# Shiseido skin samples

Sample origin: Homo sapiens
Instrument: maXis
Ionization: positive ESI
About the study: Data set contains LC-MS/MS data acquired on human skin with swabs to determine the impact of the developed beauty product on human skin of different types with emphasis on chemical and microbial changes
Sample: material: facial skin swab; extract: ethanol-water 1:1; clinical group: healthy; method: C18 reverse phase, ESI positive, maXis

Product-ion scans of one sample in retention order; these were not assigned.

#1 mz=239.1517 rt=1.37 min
Strong: 133.0848	177.1152	181.9057	191.9407	195.1179	223.1161	225.8622	239.1527
Weak: 89.0625	139.0765	177.0888	196.8870	236.8733

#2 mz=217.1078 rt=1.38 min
Strong: 111.0790	191.0251	198.9591	201.0084	217.1049
Weak: 180.9433

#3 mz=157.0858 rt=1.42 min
Strong: 140.9968	157.0844

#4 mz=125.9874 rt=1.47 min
Strong: 102.9711	106.9433	106.9921	108.0525

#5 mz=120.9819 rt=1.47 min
Strong: 84.9592	102.0438	102.9705	120.9800

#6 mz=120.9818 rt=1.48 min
Strong: 84.9599	84.9765	102.9561	102.9741	120.9802
Weak: 102.0142

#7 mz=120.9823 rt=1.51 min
Strong: 84.9597	102.9696	120.9819

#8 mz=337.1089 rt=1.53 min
Strong: 271.9311	280.8920	281.8369	300.1913	302.8920	308.9018	320.9027	335.1685

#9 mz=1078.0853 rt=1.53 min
Strong: 157.0467	157.0832	158.0875
Weak: 868.1029	879.0551	930.6181	963.6035	1022.9993	1058.6484

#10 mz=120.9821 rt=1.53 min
Strong: 84.9567	102.9691	120.9817

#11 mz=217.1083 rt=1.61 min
Strong: 176.9604	211.0612	217.1087
Weak: 134.9394	175.9735	180.9433	197.0808	198.9961

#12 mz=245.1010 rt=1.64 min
Strong: 141.9987	208.0428	219.9214	225.1454	245.1035
Weak: 124.0840

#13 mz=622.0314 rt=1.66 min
Strong: 254.8932	449.8270	540.0205	622.0323
Weak: 243.9396	274.9395	351.9618	413.9847	425.2856	428.8560	456.0912	457.9669	466.8886	477.9824	515.7414	521.2639	539.9634	541.8666	545.4097	558.0007	559.0346	581.7427	595.1715

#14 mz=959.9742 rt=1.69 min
Strong: 959.9633
Weak: 251.0396	442.5115	514.3464	514.8103	677.9772	693.2258	725.9973	729.8843	825.0840	835.6794	845.3432	858.5895	860.1957	861.1483	877.6876	878.7035	902.0057	941.4831	947.8654	949.8734	950.4771	958.0024

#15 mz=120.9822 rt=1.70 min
Strong: 84.9599	88.0247	97.0085	97.0297	102.0354	102.9710	104.0142
Weak: 103.9910

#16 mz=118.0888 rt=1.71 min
Strong: 102.0136	102.0564	118.0854

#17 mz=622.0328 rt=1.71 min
Strong: 207.9829	289.9546	304.8294	305.3009	349.9941	383.9645	391.9662	397.8129	540.0068	579.7628	598.4062	622.0253
Weak: 212.9616	266.8481	288.9420	307.9774	496.0053	552.8948	560.8558	578.7692	589.9643	602.7759	618.8735	620.2531

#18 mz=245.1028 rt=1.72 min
Strong: 174.4288	204.9272	245.1002

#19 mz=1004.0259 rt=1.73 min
Strong: 701.8356	943.9917	945.0070
Weak: 157.0459	585.9826	769.9976	774.8288	832.2478	881.9523	901.9985	928.8575	943.8779	946.0048	946.2864	969.6267

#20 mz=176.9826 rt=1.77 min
Strong: 89.0609	106.9922	116.9674	125.0008	141.9576	154.0613	157.9995	159.9708	176.9823

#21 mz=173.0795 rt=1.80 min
Strong: 97.9545	140.8814	155.1047	167.9384	173.0827

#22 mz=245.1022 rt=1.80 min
Strong: 216.9747	238.0403	245.0999

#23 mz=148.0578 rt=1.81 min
Strong: 104.0271	105.0353	112.0027	135.0540	142.9955

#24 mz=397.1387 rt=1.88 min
Strong: 189.0482	267.8465	307.1073	344.8663	351.1323	351.8593	380.9922
Weak: 117.0922	289.0911	307.1492	353.1228	379.8524	395.2263

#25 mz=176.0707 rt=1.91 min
Strong: 106.9887	114.0945	125.0053	154.0545	176.0710

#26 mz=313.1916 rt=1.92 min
Strong: 133.0938	134.0898	145.0839	149.0620	180.1104	189.1105	197.0177	228.8867	258.8955	270.9210	276.9115	281.8895	294.9246	295.9248	311.2628	313.1891
Weak: 89.0596	225.1324

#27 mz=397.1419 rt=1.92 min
Strong: 219.0495	263.0903	307.1108	334.8659	337.1064	351.1354	351.8944	352.1395
Weak: 101.0605	242.9354	243.0563	282.8917	303.1828	310.9639	352.8400	368.8622

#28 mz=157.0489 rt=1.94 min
Strong: 120.9662	123.0804	133.9804	139.0357	157.0475

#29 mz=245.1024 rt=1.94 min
Strong: 124.0398	138.1339	179.0034	190.9741	221.0347	245.1009
Weak: 173.0442

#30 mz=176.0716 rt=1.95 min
Strong: 116.9750	145.0488	154.0579	156.9594	157.9590	158.9722	176.0684

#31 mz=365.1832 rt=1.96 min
Strong: 365.1811
Weak: 177.0181	276.8640	303.1438	312.8388	317.9256	317.9570	339.2245

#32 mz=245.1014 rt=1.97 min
Strong: 164.9213	199.9932	245.0996
Weak: 234.1945

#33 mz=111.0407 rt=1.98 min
Strong: 79.0207	88.0223	90.9475	99.0189

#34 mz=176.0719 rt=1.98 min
Strong: 154.0557	176.0695
Weak: 132.0466	134.0176	138.9604	140.9610	141.0533	152.9985	154.0856	154.1553	158.9548	159.9698	161.0158

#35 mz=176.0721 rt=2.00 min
Strong: 154.0576	176.0705
Weak: 106.9880	132.0484	140.9553	149.0273	157.9599	158.9679	159.9727	167.0657

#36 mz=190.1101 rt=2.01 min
Strong: 100.0371	125.9831	143.9948	144.1003	144.9980	145.1217	146.1076	162.0103	172.0953	173.0995	190.1113
Weak: 125.9617	145.0258

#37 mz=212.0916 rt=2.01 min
Strong: 141.0898	163.0157	185.0235	194.9873	195.1304	207.1397

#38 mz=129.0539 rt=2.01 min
Strong: 111.9636	119.0040	129.0523
Weak: 100.1229

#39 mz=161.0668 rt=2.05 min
Strong: 139.0516	161.0656
Weak: 84.9567	95.0228	100.9917	113.9599	117.0394	125.0613	125.9854	126.0456	141.9580	143.9966	145.0173	148.0583	153.0529

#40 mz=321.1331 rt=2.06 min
Strong: 321.1313
Weak: 136.0734	176.0720	232.9147	233.9356	251.0944	251.8487	251.9034	252.9070	268.9915	277.1016	280.8531	280.9422	295.2563	302.0816	319.1436

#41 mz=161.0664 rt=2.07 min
Strong: 139.0502	161.0654
Weak: 84.9506	84.9713	95.0253	97.9677	102.9709	113.0375	113.9670	115.0095	117.0400	118.9980	125.9872	126.0420	138.9933	140.0476	143.9967	145.0152	148.0558

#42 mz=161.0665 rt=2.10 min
Strong: 139.0521	161.0645
Weak: 84.9600	100.9912	104.0304	113.0363	115.0114	124.9913	125.9860	126.0485	141.9574	143.0773	145.0219	148.0555

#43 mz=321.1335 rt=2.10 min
Strong: 321.1313
Weak: 118.0704	136.0759	136.0936	161.0697	175.1458	218.1683	232.9352	247.1359	259.0504	264.8991	276.1498	277.1008	290.9604	301.0621	301.8997	304.9577	305.8970	308.9037	316.9022	319.1320

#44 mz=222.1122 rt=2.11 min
Strong: 128.9862	167.0233	172.1165	202.9807	203.0225	210.9789	222.1121
Weak: 159.9785	163.1363	218.0732

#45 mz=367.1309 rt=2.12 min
Strong: 277.0960	321.1224	322.1291
Weak: 189.0424	207.0528	233.0688	251.0835

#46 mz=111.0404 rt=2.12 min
Strong: 87.0041	88.0223	96.0084	97.0274

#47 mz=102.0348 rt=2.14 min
Strong: 79.0174	84.9554	88.0237	97.0286

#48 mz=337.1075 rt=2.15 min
Strong: 215.0285	227.9560	248.9718	265.1582	276.8723	284.8736	289.9774	291.9291	293.0662	302.9149	335.2375	337.1051

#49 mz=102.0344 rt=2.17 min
Strong: 79.0182	84.9589	88.0008	88.0220	97.0299
Weak: 88.1193

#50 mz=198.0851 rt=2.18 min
Strong: 154.0605	176.0691	198.0857
Weak: 157.8843	161.0083	162.1019	174.9809	176.9772	177.9912	180.9458	195.9751

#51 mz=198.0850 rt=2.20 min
Strong: 154.0563	176.0688	198.0844
Weak: 95.0823	135.0467	175.0307	193.0355
